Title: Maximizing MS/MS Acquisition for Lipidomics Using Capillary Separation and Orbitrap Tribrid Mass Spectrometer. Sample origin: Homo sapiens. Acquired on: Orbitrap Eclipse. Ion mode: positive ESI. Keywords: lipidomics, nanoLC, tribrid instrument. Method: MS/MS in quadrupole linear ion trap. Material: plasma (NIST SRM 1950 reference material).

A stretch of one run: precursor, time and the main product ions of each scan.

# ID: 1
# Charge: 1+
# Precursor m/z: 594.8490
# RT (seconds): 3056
# ProductMz, norm. int.
356.7300, 999
484.8811, 652
429.0000, 457
443.0580, 387
513.2571, 330
386.9041, 324
503.5901, 276
401.9581, 271
576.6351, 268
430.7380, 263
END

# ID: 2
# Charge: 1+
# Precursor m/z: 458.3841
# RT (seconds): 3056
# ProductMz, norm. int.
88.0990, 999
203.0721, 748
308.2151, 726
127.1551, 704
181.2070, 547
440.2411, 258
109.0081, 252
70.9890, 249
103.0250, 248
356.7970, 223
END

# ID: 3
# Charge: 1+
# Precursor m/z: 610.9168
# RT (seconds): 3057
# ProductMz, norm. int.
355.9980, 999
354.9781, 792
300.0530, 222
239.1230, 211
284.7970, 206
298.8650, 184
426.9240, 163
373.0921, 155
592.9741, 149
299.3021, 124
END

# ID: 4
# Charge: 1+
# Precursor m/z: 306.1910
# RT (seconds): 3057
# ProductMz, norm. int.
99.0240, 999
88.0711, 405
73.0150, 63
260.1750, 48
264.1971, 44
54.9450, 35
162.1131, 34
288.0921, 31
84.9330, 31
210.8720, 28
END

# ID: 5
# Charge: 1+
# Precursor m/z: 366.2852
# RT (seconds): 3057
# ProductMz, norm. int.
56.9751, 999
58.9890, 629
157.0240, 368
115.1101, 346
109.0011, 204
81.0101, 188
83.0830, 172
99.0040, 166
97.0691, 165
306.1641, 142
END

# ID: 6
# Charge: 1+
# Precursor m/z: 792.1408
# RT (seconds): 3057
# ProductMz, norm. int.
102.1380, 999
550.1591, 282
656.3531, 163
201.9940, 136
563.1470, 125
581.7460, 111
717.2961, 103
229.0710, 94
744.5600, 90
142.0480, 88
END

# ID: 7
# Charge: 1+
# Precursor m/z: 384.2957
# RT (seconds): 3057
# ProductMz, norm. int.
58.9550, 999
356.7791, 774
102.0811, 492
116.9290, 206
56.9450, 206
95.0770, 156
85.1070, 151
303.0430, 146
97.0051, 137
366.1790, 129
END

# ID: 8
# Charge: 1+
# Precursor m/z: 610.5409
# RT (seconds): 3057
# ProductMz, norm. int.
355.0650, 999
575.5700, 240
284.9641, 238
298.8871, 191
313.2870, 150
149.0060, 130
73.0550, 110
238.8481, 109
239.1480, 95
91.0301, 87
END

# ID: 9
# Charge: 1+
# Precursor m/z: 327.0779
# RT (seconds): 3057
# ProductMz, norm. int.
239.0580, 999
220.9930, 853
224.9781, 423
99.0110, 173
227.0801, 106
91.0710, 88
72.9481, 70
88.0600, 68
233.1261, 66
233.9840, 61
END

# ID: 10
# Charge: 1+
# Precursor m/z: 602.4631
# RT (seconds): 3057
# ProductMz, norm. int.
102.0971, 999
511.7851, 468
454.8361, 355
399.4821, 283
95.0550, 279
412.7291, 266
427.9500, 229
538.8840, 222
80.9850, 178
469.8550, 135
END

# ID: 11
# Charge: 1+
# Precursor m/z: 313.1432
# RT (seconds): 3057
# ProductMz, norm. int.
139.0831, 999
149.0560, 776
203.1000, 743
90.9800, 700
226.1691, 663
54.9800, 615
121.1171, 525
81.1071, 474
71.0720, 346
225.0921, 321
END

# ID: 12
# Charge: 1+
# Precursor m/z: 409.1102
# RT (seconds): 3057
# ProductMz, norm. int.
229.0060, 999
270.9041, 470
381.2300, 257
56.9431, 188
356.9820, 136
238.8520, 108
352.9560, 107
354.7520, 106
185.1101, 102
162.9900, 96
END

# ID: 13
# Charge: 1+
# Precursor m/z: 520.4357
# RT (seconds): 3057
# ProductMz, norm. int.
184.0140, 999
104.0860, 703
502.5150, 265
300.0171, 178
477.4460, 144
74.0500, 141
298.6861, 127
158.8860, 106
82.9570, 89
342.2630, 86
END

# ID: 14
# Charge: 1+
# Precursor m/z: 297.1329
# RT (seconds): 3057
# ProductMz, norm. int.
227.0360, 999
225.0690, 383
91.0010, 245
72.9360, 234
69.0210, 167
81.0070, 150
228.9540, 133
226.0921, 126
97.1300, 118
84.9850, 115
END

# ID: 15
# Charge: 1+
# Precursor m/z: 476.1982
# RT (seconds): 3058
# ProductMz, norm. int.
142.0631, 999
372.0031, 963
88.0830, 825
149.0680, 774
240.0140, 607
241.1211, 539
224.8970, 516
221.1700, 509
168.1621, 396
239.0560, 389
END

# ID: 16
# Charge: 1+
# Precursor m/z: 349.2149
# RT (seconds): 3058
# ProductMz, norm. int.
102.0950, 999
147.0611, 329
88.0940, 206
229.0130, 111
57.0120, 83
149.0290, 60
331.2550, 42
289.1700, 29
59.9410, 29
213.0720, 26
END

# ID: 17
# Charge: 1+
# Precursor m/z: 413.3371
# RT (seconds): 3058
# ProductMz, norm. int.
102.0691, 999
56.9380, 153
85.1050, 134
70.9731, 124
111.0910, 120
100.9150, 115
128.9751, 103
74.0280, 95
357.6690, 81
355.6841, 71
END

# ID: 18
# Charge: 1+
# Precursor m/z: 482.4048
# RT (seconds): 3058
# ProductMz, norm. int.
132.9720, 999
89.0340, 799
465.4061, 438
177.1860, 410
370.8051, 380
283.3231, 351
354.9300, 332
211.1670, 262
71.0011, 259
83.0631, 247
END

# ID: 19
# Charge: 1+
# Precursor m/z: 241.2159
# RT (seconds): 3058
# ProductMz, norm. int.
57.0230, 999
102.1350, 904
83.0581, 891
68.9940, 878
105.0960, 743
97.0430, 739
55.0410, 709
111.0451, 683
222.9130, 482
223.2371, 463
END

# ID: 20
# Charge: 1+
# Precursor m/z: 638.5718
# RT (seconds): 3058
# ProductMz, norm. int.
339.3730, 999
540.8380, 717
486.7990, 455
603.5570, 439
444.9260, 358
603.8950, 324
501.8831, 317
457.0160, 301
514.9330, 298
500.9141, 287
END

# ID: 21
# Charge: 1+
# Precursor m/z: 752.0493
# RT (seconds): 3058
# ProductMz, norm. int.
101.9950, 999
428.7950, 481
203.1790, 445
567.9270, 356
383.8970, 346
184.0851, 318
627.7521, 303
622.7360, 286
512.7530, 280
623.1421, 269
END

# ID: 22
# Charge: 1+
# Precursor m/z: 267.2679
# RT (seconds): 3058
# ProductMz, norm. int.
56.9971, 999
99.0720, 295
123.1110, 272
107.0530, 253
109.0880, 247
149.0640, 210
70.9910, 198
97.0451, 187
80.9700, 183
94.9730, 171
END

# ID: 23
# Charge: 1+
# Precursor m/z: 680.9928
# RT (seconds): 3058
# ProductMz, norm. int.
556.8680, 999
529.9490, 619
514.9750, 550
472.9740, 434
430.8150, 377
429.8000, 279
386.9241, 270
487.6960, 269
361.0421, 249
358.7180, 223
END

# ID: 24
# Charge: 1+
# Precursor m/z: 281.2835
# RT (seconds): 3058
# ProductMz, norm. int.
267.0460, 999
72.9871, 508
95.1141, 396
123.1151, 378
265.0330, 356
56.9380, 333
81.0821, 247
151.1290, 245
85.0100, 230
69.0450, 229
END

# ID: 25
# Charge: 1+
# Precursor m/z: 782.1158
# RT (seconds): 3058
# ProductMz, norm. int.
184.0030, 999
553.0040, 130
584.9221, 58
525.9570, 39
510.9310, 37
426.7980, 32
468.9281, 32
END

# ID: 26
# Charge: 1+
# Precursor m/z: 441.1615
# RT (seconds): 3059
# ProductMz, norm. int.
99.0841, 999
352.0670, 310
356.8030, 135
398.6541, 39
352.6631, 29
111.1301, 26
88.1211, 23
413.1551, 21
423.0721, 21
119.1530, 21
END

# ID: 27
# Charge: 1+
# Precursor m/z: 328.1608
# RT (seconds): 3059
# ProductMz, norm. int.
239.0381, 999
221.0490, 927
225.0410, 335
98.9180, 132
73.0260, 111
90.9750, 106
111.0071, 76
56.9310, 74
233.8900, 70
102.1200, 53
END

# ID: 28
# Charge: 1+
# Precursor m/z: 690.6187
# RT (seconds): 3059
# ProductMz, norm. int.
369.2450, 999
184.0920, 311
690.6191, 227
161.0531, 201
575.5530, 189
243.3011, 149
259.2610, 139
203.0241, 127
175.1341, 124
273.2350, 115
END

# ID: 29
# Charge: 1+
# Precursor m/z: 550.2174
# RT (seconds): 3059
# ProductMz, norm. int.
384.8470, 999
426.8190, 604
468.9081, 377
510.9480, 182
357.0500, 120
239.0630, 83
221.0540, 65
240.0491, 65
223.0380, 63
222.0960, 59
END

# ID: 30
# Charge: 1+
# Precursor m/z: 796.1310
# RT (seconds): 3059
# ProductMz, norm. int.
102.1330, 999
103.0620, 213
183.9850, 184
731.5471, 88
556.0331, 73
587.9250, 67
594.6650, 65
554.9410, 58
676.0640, 55
489.5370, 46
END

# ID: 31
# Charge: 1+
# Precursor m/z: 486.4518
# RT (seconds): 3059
# ProductMz, norm. int.
59.9631, 999
88.0890, 649
102.0940, 615
58.9401, 360
374.7720, 210
143.0730, 177
358.8470, 142
345.4130, 127
385.1730, 114
367.1510, 103
END

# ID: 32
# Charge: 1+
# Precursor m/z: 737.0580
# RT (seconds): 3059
# ProductMz, norm. int.
102.1140, 999
511.9110, 172
553.9250, 148
526.8750, 117
469.8231, 78
427.6951, 66
400.7610, 62
586.0720, 55
384.8650, 54
442.8531, 52
END

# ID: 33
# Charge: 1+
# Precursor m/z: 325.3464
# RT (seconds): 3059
# ProductMz, norm. int.
56.9840, 999
71.0661, 496
85.0890, 476
68.9361, 473
83.0890, 397
111.1380, 360
307.2550, 331
125.0861, 235
58.9901, 232
100.9080, 217
END

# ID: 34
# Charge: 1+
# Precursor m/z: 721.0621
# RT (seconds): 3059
# ProductMz, norm. int.
88.1021, 999
123.0790, 203
527.0110, 180
597.8780, 131
555.0100, 131
431.7150, 124
485.3161, 122
661.2840, 95
569.3660, 91
497.6800, 84
END

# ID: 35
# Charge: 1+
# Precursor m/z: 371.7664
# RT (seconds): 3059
# ProductMz, norm. int.
357.7730, 999
371.7640, 375
286.0341, 102
91.0491, 80
72.9290, 74
284.9970, 56
356.1230, 55
302.0840, 31
73.9871, 22
269.9420, 21
END

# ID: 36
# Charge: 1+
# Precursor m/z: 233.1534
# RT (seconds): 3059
# ProductMz, norm. int.
57.0020, 999
215.0330, 569
177.1150, 531
121.0351, 450
59.0330, 394
93.0550, 307
109.1311, 267
95.0521, 259
105.0550, 258
119.0120, 239
END

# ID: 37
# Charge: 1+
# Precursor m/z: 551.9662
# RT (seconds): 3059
# ProductMz, norm. int.
383.7650, 999
425.8531, 722
467.8360, 423
355.8160, 270
239.0670, 264
241.0760, 221
221.0891, 205
510.0120, 186
223.0441, 167
301.0311, 149
END

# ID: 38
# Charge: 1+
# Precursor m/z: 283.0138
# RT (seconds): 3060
# ProductMz, norm. int.
142.0741, 999
88.0350, 364
54.9421, 102
END

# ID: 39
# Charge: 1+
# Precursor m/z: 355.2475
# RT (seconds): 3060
# ProductMz, norm. int.
284.9550, 999
73.0001, 661
90.9501, 606
268.9980, 175
56.9570, 157
249.1470, 113
267.1870, 96
95.0580, 65
165.1220, 59
221.0470, 56
END

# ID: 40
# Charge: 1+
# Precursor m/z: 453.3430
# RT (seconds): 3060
# ProductMz, norm. int.
435.3310, 999
102.1330, 407
210.2380, 174
209.2520, 153
336.1420, 115
239.2420, 85
226.0971, 84
360.9170, 55
417.3411, 51
369.0141, 49
END

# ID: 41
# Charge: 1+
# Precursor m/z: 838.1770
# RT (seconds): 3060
# ProductMz, norm. int.
184.0720, 999
552.7640, 743
584.8860, 620
553.0980, 467
510.9021, 375
755.7870, 331
526.0210, 263
468.7141, 246
426.7211, 240
624.8990, 205
END

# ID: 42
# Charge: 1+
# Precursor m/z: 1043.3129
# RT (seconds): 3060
# ProductMz, norm. int.
553.0181, 999
468.8390, 534
426.7610, 469
384.6780, 459
510.8970, 323
525.8080, 311
584.9620, 229
385.1300, 225
698.9530, 200
355.8531, 187
END

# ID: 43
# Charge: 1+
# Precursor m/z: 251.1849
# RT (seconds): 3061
# ProductMz, norm. int.
102.1400, 999
235.1220, 734
58.9710, 524
196.0890, 316
59.9370, 298
56.9750, 274
149.8270, 234
87.9890, 218
224.1210, 185
101.0810, 180
END

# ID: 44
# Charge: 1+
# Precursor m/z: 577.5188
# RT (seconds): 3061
# ProductMz, norm. int.
83.0601, 999
265.1980, 705
81.1000, 677
71.0381, 594
66.9441, 539
69.0860, 528
111.1060, 514
121.1361, 417
102.0701, 411
135.0770, 227
END

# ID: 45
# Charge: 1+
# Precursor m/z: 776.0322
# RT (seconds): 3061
# ProductMz, norm. int.
510.8860, 999
426.7631, 629
514.8831, 586
542.7600, 515
468.9160, 499
578.8480, 479
605.9271, 473
384.7090, 377
716.0120, 360
483.9810, 212
END

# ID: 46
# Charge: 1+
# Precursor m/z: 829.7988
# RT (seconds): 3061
# ProductMz, norm. int.
570.5760, 999
184.0430, 331
523.5040, 295
81.0790, 73
96.9760, 56
86.0810, 55
570.1561, 43
523.8520, 42
109.1410, 40
185.1720, 30
END

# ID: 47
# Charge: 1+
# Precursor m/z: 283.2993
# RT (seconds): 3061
# ProductMz, norm. int.
142.0730, 999
88.0930, 348
54.9160, 102
END

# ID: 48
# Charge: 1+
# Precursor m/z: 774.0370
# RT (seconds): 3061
# ProductMz, norm. int.
221.1030, 999
239.0710, 804
507.9670, 755
712.9551, 689
225.1700, 547
148.9571, 518
511.8181, 503
381.8030, 481
298.8990, 435
575.9731, 366
END

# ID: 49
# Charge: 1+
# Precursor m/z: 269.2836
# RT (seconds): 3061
# ProductMz, norm. int.
99.0480, 999
57.0201, 126
97.1331, 88
69.0460, 74
213.0740, 73
83.0291, 63
81.0670, 53
111.0190, 49
251.0090, 45
70.9850, 44
END

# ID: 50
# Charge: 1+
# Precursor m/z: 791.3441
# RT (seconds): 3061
# ProductMz, norm. int.
184.0641, 999
315.2990, 666
102.0990, 444
775.2690, 239
314.1960, 179
548.9620, 133
86.0240, 96
549.5410, 91
121.0921, 87
142.0000, 68
END

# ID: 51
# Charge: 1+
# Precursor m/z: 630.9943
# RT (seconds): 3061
# ProductMz, norm. int.
356.7030, 999
440.7320, 288
371.7451, 225
506.7861, 224
380.6610, 218
398.9311, 206
465.0380, 195
482.7381, 139
549.1750, 126
382.6880, 113
END

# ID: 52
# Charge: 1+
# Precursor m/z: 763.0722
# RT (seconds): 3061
# ProductMz, norm. int.
102.0480, 999
88.0970, 402
286.3410, 213
301.0450, 195
166.9350, 123
429.9640, 106
471.7220, 96
507.0300, 95
511.6600, 91
425.7660, 90
END

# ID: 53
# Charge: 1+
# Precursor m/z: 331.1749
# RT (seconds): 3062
# ProductMz, norm. int.
98.9720, 999
229.0570, 425
271.0190, 299
90.9411, 152
313.2950, 141
94.9990, 129
70.9501, 117
108.0050, 109
176.9940, 100
68.9770, 95
END

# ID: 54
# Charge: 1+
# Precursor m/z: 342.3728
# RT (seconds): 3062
# ProductMz, norm. int.
57.0140, 999
99.0350, 705
71.0660, 487
72.9680, 406
99.9911, 348
90.9970, 289
266.2040, 270
239.9980, 238
96.0500, 196
83.0021, 195
END

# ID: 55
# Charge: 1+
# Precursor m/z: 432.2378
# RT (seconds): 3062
# ProductMz, norm. int.
119.1261, 999
134.9310, 289
362.0830, 172
102.0620, 109
98.9120, 81
167.0461, 68
346.1450, 65
69.0880, 63
139.9760, 54
107.1230, 53
END

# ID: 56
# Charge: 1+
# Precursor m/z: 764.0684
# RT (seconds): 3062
# ProductMz, norm. int.
102.0540, 999
88.0410, 251
746.7680, 62
473.6911, 58
711.8730, 53
540.1150, 53
594.8070, 46
683.1750, 43
526.8491, 40
560.2670, 35
END

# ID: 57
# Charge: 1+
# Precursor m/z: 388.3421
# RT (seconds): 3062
# ProductMz, norm. int.
129.0031, 999
110.9761, 551
146.9820, 460
101.1171, 177
354.9620, 177
56.9700, 150
228.0620, 141
284.9810, 137
71.0141, 114
102.0890, 81
END

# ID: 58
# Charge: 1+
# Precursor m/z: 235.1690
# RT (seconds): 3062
# ProductMz, norm. int.
58.9670, 999
95.0280, 828
68.9940, 702
56.9880, 584
81.0730, 510
181.0430, 510
163.1700, 496
121.0630, 486
161.1250, 475
107.0510, 460
END

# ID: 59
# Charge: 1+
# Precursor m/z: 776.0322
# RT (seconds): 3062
# ProductMz, norm. int.
512.9280, 999
102.1361, 716
718.0651, 621
544.8901, 528
580.9700, 485
386.8200, 431
428.9750, 322
443.6671, 280
88.0940, 271
607.8970, 263
END

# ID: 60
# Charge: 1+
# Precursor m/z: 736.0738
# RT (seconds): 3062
# ProductMz, norm. int.
102.0381, 999
551.9480, 252
88.0740, 198
73.9820, 107
524.9660, 82
510.0661, 74
425.9091, 73
551.1390, 68
398.7590, 66
583.9000, 62
END

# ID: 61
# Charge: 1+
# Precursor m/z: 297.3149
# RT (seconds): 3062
# ProductMz, norm. int.
227.0410, 999
225.0690, 300
57.0430, 249
73.0600, 210
91.1020, 190
229.0300, 177
69.0180, 167
71.0820, 140
283.0150, 134
80.9891, 134
END

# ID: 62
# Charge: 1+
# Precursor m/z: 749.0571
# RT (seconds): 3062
# ProductMz, norm. int.
88.1011, 999
102.0670, 512
494.8111, 146
537.9690, 99
439.8291, 80
688.8640, 53
625.4191, 52
253.1350, 49
562.7061, 47
568.3680, 46
END

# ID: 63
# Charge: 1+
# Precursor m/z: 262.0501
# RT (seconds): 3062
# ProductMz, norm. int.
177.9021, 999
99.0081, 633
159.9070, 571
54.9760, 180
115.0110, 155
189.9470, 153
122.9080, 137
218.0261, 136
57.0271, 134
112.8970, 124
END

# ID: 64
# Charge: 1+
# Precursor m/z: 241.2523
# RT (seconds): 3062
# ProductMz, norm. int.
102.1370, 999
184.9731, 757
56.9491, 694
68.9881, 621
223.1220, 606
111.0380, 521
97.0110, 465
105.0400, 465
83.0251, 448
114.0950, 397
END

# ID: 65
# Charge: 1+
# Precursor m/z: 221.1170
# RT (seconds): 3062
# ProductMz, norm. int.
91.0900, 999
73.0611, 859
74.0621, 492
91.9960, 436
162.1400, 103
87.0750, 62
166.0390, 51
93.0410, 46
57.0711, 44
194.1211, 43
END

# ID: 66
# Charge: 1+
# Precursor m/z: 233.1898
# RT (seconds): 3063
# ProductMz, norm. int.
56.9580, 999
58.9530, 468
191.1020, 381
109.0810, 290
205.0830, 255
135.0840, 227
177.0400, 212
107.1320, 199
215.1030, 192
119.0800, 186
END

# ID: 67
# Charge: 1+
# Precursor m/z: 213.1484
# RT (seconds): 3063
# ProductMz, norm. int.
68.9100, 999
99.0790, 615
141.0120, 297
126.0011, 220
56.9900, 212
157.1740, 165
111.0591, 165
184.9850, 114
143.0770, 93
78.9680, 89
END

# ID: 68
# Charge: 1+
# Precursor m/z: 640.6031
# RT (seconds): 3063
# ProductMz, norm. int.
369.3860, 999
605.5681, 521
102.0990, 499
341.2921, 450
311.3551, 412
339.3130, 351
102.9350, 274
202.0261, 263
488.7900, 239
287.1430, 231
END

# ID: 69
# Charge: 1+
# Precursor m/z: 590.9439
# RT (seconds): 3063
# ProductMz, norm. int.
442.7560, 999
358.9901, 979
400.9950, 786
484.9540, 706
563.0050, 618
484.1741, 531
548.8730, 513
457.5190, 461
424.8560, 455
399.9090, 416
END

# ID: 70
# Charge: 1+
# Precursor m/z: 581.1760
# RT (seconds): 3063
# ProductMz, norm. int.
381.8280, 999
507.9050, 616
353.7760, 552
465.8600, 476
411.0100, 445
412.2201, 418
196.8560, 385
549.9790, 371
198.1110, 222
88.0560, 197
END

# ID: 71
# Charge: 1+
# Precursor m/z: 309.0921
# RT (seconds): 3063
# ProductMz, norm. int.
58.9940, 999
123.0070, 193
117.0520, 95
267.0811, 34
207.0530, 30
212.8951, 28
115.1191, 24
108.9640, 23
83.0030, 22
100.9760, 20
END

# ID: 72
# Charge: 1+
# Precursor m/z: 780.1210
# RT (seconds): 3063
# ProductMz, norm. int.
88.1180, 999
184.0370, 588
551.0190, 469
597.6170, 445
102.0300, 361
582.9590, 342
523.7941, 185
721.4481, 173
519.1120, 159
556.0940, 140
END

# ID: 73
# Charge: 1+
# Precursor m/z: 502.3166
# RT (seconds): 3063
# ProductMz, norm. int.
88.0760, 999
74.0200, 104
102.0221, 96
359.3570, 61
89.0910, 55
484.0690, 40
438.5220, 26
308.3271, 23
299.2490, 22
329.3980, 22
END

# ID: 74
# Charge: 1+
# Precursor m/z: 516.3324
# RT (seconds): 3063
# ProductMz, norm. int.
88.0451, 999
119.0521, 139
327.2590, 134
355.1360, 122
355.4411, 103
415.2171, 87
421.8760, 85
127.1180, 66
368.2910, 61
279.1781, 58
END

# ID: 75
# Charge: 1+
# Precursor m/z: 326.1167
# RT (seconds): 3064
# ProductMz, norm. int.
242.0381, 999
58.9190, 171
88.0650, 72
183.1330, 52
56.9830, 52
142.1171, 51
284.0470, 45
70.9530, 42
121.1120, 39
85.0480, 36
END

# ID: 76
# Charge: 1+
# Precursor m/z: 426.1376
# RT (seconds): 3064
# ProductMz, norm. int.
229.0010, 999
355.8330, 825
270.9790, 380
383.8000, 249
101.0210, 228
289.0881, 121
348.9430, 100
246.7930, 80
369.9141, 73
409.1360, 69
END

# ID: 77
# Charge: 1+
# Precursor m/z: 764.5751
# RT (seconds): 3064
# ProductMz, norm. int.
184.0130, 999
102.1030, 277
625.5510, 118
264.1730, 49
679.5831, 35
583.4291, 34
131.1660, 28
201.9651, 25
707.4610, 24
651.4590, 23
END

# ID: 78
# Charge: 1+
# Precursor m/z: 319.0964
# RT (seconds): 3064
# ProductMz, norm. int.
98.9660, 999
121.1160, 803
224.9380, 437
148.9560, 235
56.9130, 233
137.0970, 201
104.9861, 196
218.9000, 188
80.9620, 128
241.2320, 95
END

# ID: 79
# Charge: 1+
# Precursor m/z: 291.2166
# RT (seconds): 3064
# ProductMz, norm. int.
121.0420, 999
56.9281, 369
197.0780, 256
273.1560, 222
104.9230, 180
58.9310, 153
213.1021, 137
123.1341, 124
231.1190, 101
245.0301, 95
END

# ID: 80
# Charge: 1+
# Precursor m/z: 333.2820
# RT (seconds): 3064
# ProductMz, norm. int.
196.9920, 999
133.0400, 684
96.9220, 633
149.0951, 613
314.9980, 523
123.0291, 479
99.0120, 363
163.0980, 349
71.0340, 342
56.8890, 341
END

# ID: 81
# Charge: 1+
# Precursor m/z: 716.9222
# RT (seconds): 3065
# ProductMz, norm. int.
511.9540, 999
579.9901, 783
469.8960, 726
427.8090, 699
515.8240, 644
442.7680, 452
522.8060, 401
564.9390, 388
606.8220, 339
543.9020, 338
END

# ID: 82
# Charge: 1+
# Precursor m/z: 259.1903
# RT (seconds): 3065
# ProductMz, norm. int.
122.9611, 999
175.0221, 638
128.9930, 628
111.1280, 526
95.0720, 516
101.1380, 433
121.0101, 408
83.0980, 398
71.0841, 397
135.0360, 392
END

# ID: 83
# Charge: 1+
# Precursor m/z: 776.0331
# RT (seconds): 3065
# ProductMz, norm. int.
102.0690, 999
549.9460, 892
514.0470, 850
546.0340, 679
88.0780, 613
582.0590, 514
486.7861, 441
470.8510, 426
386.6641, 380
443.7310, 306
END

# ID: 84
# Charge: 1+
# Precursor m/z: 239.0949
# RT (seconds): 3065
# ProductMz, norm. int.
222.0651, 999
91.1070, 474
56.9521, 386
73.0050, 355
91.9951, 327
111.0701, 270
95.0670, 266
104.9430, 244
198.0870, 242
183.9861, 242
END

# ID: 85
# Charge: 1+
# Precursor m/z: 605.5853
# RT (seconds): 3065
# ProductMz, norm. int.
299.1941, 999
570.6630, 958
346.3370, 906
109.1180, 183
95.1230, 177
81.0480, 163
68.9620, 142
265.3021, 139
264.1761, 135
85.0890, 123
END

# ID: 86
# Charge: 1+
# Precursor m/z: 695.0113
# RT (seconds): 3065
# ProductMz, norm. int.
239.1091, 999
225.0610, 842
369.1160, 625
221.1040, 611
299.0560, 572
295.0740, 543
167.0370, 384
555.9641, 336
148.9761, 313
514.0150, 224
END

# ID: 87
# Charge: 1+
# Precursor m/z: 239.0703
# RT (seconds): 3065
# ProductMz, norm. int.
220.9821, 999
91.0651, 707
102.1070, 654
89.0240, 326
105.0160, 298
56.9790, 260
95.0561, 256
162.9940, 161
133.0291, 127
83.0540, 120
END

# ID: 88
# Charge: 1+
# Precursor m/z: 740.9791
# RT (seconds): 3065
# ProductMz, norm. int.
617.9580, 999
184.0810, 815
535.8550, 766
102.0270, 706
184.8870, 578
509.0060, 564
493.9100, 490
722.9921, 409
451.8680, 404
617.3970, 381
END

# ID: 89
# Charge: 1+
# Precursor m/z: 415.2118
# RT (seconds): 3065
# ProductMz, norm. int.
119.1130, 999
120.0800, 798
345.9111, 326
88.0810, 187
128.9841, 167
72.9540, 158
111.0020, 158
91.1271, 120
102.0880, 101
255.1471, 93
END

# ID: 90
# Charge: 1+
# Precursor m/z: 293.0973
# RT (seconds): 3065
# ProductMz, norm. int.
100.9710, 999
123.0301, 681
148.9920, 235
56.9380, 187
237.0550, 100
196.9640, 83
95.0570, 79
70.9660, 77
201.0200, 74
83.0841, 71
END

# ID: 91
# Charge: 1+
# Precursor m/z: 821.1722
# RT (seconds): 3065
# ProductMz, norm. int.
552.9310, 999
584.7460, 433
88.0961, 327
525.8470, 327
552.4510, 260
468.9631, 225
511.1671, 190
585.0830, 174
526.2820, 116
618.6490, 107
END

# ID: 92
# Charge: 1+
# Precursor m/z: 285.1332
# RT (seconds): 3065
# ProductMz, norm. int.
56.9250, 999
99.0500, 921
268.9101, 776
142.0790, 709
144.0881, 650
143.1170, 582
88.1110, 490
54.9370, 351
95.0471, 342
69.0750, 326
END

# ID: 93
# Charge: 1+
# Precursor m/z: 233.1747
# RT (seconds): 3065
# ProductMz, norm. int.
56.9410, 999
58.9670, 441
159.0131, 438
205.0920, 346
215.0660, 324
187.0300, 277
135.1230, 269
95.1171, 246
104.9221, 228
175.0910, 210
END

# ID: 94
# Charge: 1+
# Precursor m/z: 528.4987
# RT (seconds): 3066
# ProductMz, norm. int.
102.1200, 999
184.0591, 143
88.0010, 27
END

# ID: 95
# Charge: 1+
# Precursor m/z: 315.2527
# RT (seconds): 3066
# ProductMz, norm. int.
139.0930, 999
203.0531, 766
121.0710, 650
91.0551, 623
226.0101, 470
148.9840, 466
54.8961, 455
71.0050, 304
56.9840, 300
81.0331, 270
END

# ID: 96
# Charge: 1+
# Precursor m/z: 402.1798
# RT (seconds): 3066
# ProductMz, norm. int.
226.0450, 999
225.0040, 964
296.0481, 941
99.0021, 841
240.1600, 672
222.1151, 629
239.0901, 572
221.0680, 543
300.0000, 429
148.9641, 302
END

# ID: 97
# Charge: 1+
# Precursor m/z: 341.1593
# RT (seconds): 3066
# ProductMz, norm. int.
91.0891, 999
99.0161, 920
72.9881, 822
324.9820, 270
56.9140, 210
54.9161, 154
71.0310, 113
325.3340, 78
95.0930, 62
81.1161, 54
END

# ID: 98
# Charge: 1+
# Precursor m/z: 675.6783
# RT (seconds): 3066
# ProductMz, norm. int.
552.0020, 999
369.2990, 867
467.9430, 655
425.8470, 622
509.9531, 571
524.8820, 421
184.0381, 345
355.8110, 292
398.7110, 265
482.8830, 261
END

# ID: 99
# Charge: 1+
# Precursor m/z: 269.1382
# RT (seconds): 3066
# ProductMz, norm. int.
98.9870, 999
57.0460, 803
100.0140, 516
54.9480, 363
158.0840, 354
69.0021, 301
85.0381, 228
253.1150, 174
58.0030, 167
168.8751, 160
END

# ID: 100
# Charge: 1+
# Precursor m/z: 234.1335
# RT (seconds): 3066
# ProductMz, norm. int.
172.9350, 999
217.1250, 974
234.1301, 840
155.0430, 818
110.9990, 768
44.9530, 240
54.9811, 151
89.0401, 139
129.0380, 130
83.0890, 119
END
